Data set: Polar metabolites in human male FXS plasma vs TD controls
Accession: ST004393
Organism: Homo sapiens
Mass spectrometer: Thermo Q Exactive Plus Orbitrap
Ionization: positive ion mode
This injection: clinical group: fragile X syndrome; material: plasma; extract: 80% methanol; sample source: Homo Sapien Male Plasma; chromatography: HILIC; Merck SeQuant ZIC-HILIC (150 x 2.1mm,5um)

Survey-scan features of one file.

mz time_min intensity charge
232.040 4.34 2.1e5 -
194.092 4.34 1.6e5 -
197.128 4.34 1.5e5 -
99.056 4.34 1.5e5 -
118.091 4.34 1.2e5 -
136.076 4.34 6.3e4 -
216.066 4.34 6.2e4 -
221.092 4.34 5.6e4 -
205.108 4.34 3.6e4 -
137.071 4.37 1.9e5 -
144.113 4.37 1.1e5 -
236.073 4.37 7.0e4 -
196.108 4.37 6.8e4 -
108.081 4.37 6.5e4 -
223.165 4.37 6.2e4 -
96.064 4.37 5.6e4 -
355.368 4.37 5.6e4 -
154.072 4.37 5.1e4 -
213.094 4.37 4.8e4 -
238.118 4.37 4.2e4 -
189.123 4.39 1.7e5 -
132.065 4.39 1.6e5 -
200.092 4.39 1.1e5 -
168.076 4.39 8.8e4 -
428.275 4.39 8.0e4 -
258.108 4.39 7.4e4 -
129.055 4.39 6.4e4 -
177.113 4.39 4.8e4 -
268.186 4.39 4.2e4 -
278.903 4.39 4.0e4 -
142.050 4.41 1.0e5 -
204.123 4.41 6.5e4 -
201.160 4.41 5.0e4 -
128.953 4.44 1.4e5 -
217.118 4.44 8.0e4 -
316.189 4.44 5.8e4 -
242.100 4.44 5.2e4 -
176.070 4.46 2.4e5 -
302.196 4.46 5.9e4 -
220.118 4.49 4.3e5 1
210.133 4.49 1.1e5 -
94.065 4.49 9.4e4 -
152.057 4.49 7.9e4 -
193.154 4.49 7.7e4 -
540.243 4.49 6.9e4 -
182.081 4.49 6.4e4 -
161.071 4.49 6.4e4 -
219.134 4.49 6.0e4 -
175.098 4.49 5.6e4 -
186.076 4.49 5.2e4 -
127.039 4.49 5.0e4 -
124.041 4.49 4.9e4 -
130.065 4.51 1.4e5 -
159.076 4.51 1.2e5 -
195.088 4.51 8.6e4 -
416.373 4.51 8.0e4 -
255.243 4.51 5.7e4 -
497.342 4.51 5.4e4 -
139.098 4.53 6.0e4 -
145.097 4.56 4.1e5 -
138.055 4.56 1.2e5 -
170.092 4.56 6.5e4 -
135.092 4.56 5.3e4 -
230.140 4.58 2.0e5 -
84.045 4.58 1.8e5 -
191.081 4.58 1.0e5 -
114.086 4.58 9.0e4 -
112.040 4.58 7.9e4 -
178.097 4.58 7.8e4 -
130.097 4.58 7.1e4 -
259.190 4.58 7.0e4 -
167.101 4.58 6.9e4 -
114.058 4.61 4.5e5 -
114.053 4.61 4.0e5 -
114.050 4.61 2.9e5 -
143.154 4.61 2.9e5 -
136.065 4.61 9.0e4 -
154.020 4.63 1.2e5 -
163.098 4.63 1.2e5 -
291.044 4.63 8.8e4 -
126.077 4.63 8.6e4 -
228.122 4.65 3.4e5 -
281.127 4.65 3.0e5 -
249.106 4.65 3.0e5 -
205.082 4.65 2.8e5 -
188.055 4.65 2.7e5 -
155.092 4.65 1.5e5 -
158.030 4.65 1.3e5 -
260.149 4.65 1.3e5 -
214.099 4.65 1.1e5 -
113.476 4.65 9.4e4 -
119.085 4.65 8.9e4 -
296.149 4.65 6.9e4 -
232.082 4.65 6.4e4 -
258.169 4.68 3.2e5 -
165.113 4.68 2.2e5 -
289.046 4.68 1.9e5 -
116.107 4.68 1.6e5 -
193.097 4.68 1.4e5 -
177.102 4.68 1.2e5 -
85.029 4.68 1.1e5 -
116.082 4.68 9.9e4 -
203.139 4.68 9.1e4 -
200.237 4.68 9.1e4 -
190.097 4.68 8.9e4 -
114.661 4.68 8.3e4 -
167.081 4.70 2.1e5 -
149.071 4.70 2.0e5 -
112.076 4.70 8.2e4 -
207.124 4.70 8.0e4 -
99.043 4.70 7.4e4 -
181.053 4.73 3.4e5 -
146.117 4.73 2.1e5 -
137.051 4.73 1.4e5 -
239.248 4.73 9.8e4 -
226.082 4.73 8.9e4 -
213.094 4.73 8.1e4 -
137.107 4.73 7.2e4 -
114.105 4.75 3.2e5 -
229.118 4.75 1.1e5 -
90.055 4.75 1.1e5 -
248.169 4.75 8.9e4 -
100.112 4.77 4.5e5 -
98.072 4.77 3.9e5 -
192.069 4.77 3.4e5 -
325.153 4.77 3.0e5 -
187.144 4.77 2.0e5 -
174.058 4.77 1.6e5 -
120.085 4.77 1.5e5 -
175.144 4.77 1.4e5 -
228.134 4.77 8.6e4 -
279.131 4.77 7.9e4 -
112.040 4.77 6.0e4 -
221.186 4.77 5.6e4 -
130.050 4.80 1.8e5 -
166.093 4.80 1.6e5 -
178.133 4.80 1.6e5 -
227.063 4.80 1.2e5 -
210.123 4.80 1.1e5 -
345.086 4.80 1.1e5 -
163.042 4.80 9.4e4 -
546.487 4.80 8.3e4 -
179.081 4.80 7.6e4 -
107.049 4.82 2.2e5 -
121.078 4.82 1.3e5 -
381.079 4.82 1.2e5 -
236.072 4.82 1.1e5 -
115.050 4.82 8.5e4 -
421.137 4.82 8.1e4 -
122.096 4.82 7.9e4 -
263.081 4.82 6.0e4 -
149.060 4.84 3.6e5 -
244.063 4.84 1.3e5 -
154.053 4.84 9.1e4 -
270.108 4.84 8.3e4 -
171.103 4.84 8.2e4 -
355.368 4.84 8.1e4 -
310.114 4.84 7.9e4 -
328.138 4.84 7.6e4 -
163.111 4.84 7.4e4 -
206.117 4.84 7.2e4 -
197.092 4.84 7.1e4 -
108.045 4.84 5.8e4 -
216.084 4.84 5.1e4 -
131.049 4.87 3.0e5 -
150.077 4.87 2.8e5 -
190.086 4.87 2.5e5 -
192.102 4.87 1.2e5 -
214.050 4.87 1.1e5 -
121.065 4.87 9.5e4 -
105.074 4.87 8.9e4 -
170.092 4.87 8.8e4 -
105.070 4.87 7.9e4 -
100.087 4.87 7.8e4 -
212.105 4.87 6.9e4 -
200.058 4.87 6.5e4 -
84.056 4.87 5.8e4 -
230.117 4.87 5.2e4 -
126.091 4.87 5.2e4 -
200.128 4.89 4.1e5 -
231.134 4.89 1.5e5 -
132.121 4.89 1.3e5 -
283.007 4.89 1.1e5 -
184.144 4.89 7.5e4 -
227.139 4.89 7.4e4 -
147.055 4.89 6.2e4 -
244.165 4.89 5.7e4 -
240.142 4.89 5.7e4 -
97.040 4.89 5.7e4 -
170.129 4.92 1.3e5 -
137.082 4.92 1.1e5 -
222.116 4.92 1.0e5 -
365.105 4.92 9.6e4 -
285.005 4.92 9.5e4 -
207.112 4.92 8.5e4 -
207.017 4.92 8.2e4 -
142.105 4.92 7.2e4 -
400.244 4.92 7.0e4 -
168.113 4.94 1.4e5 -
148.087 4.94 9.7e4 -
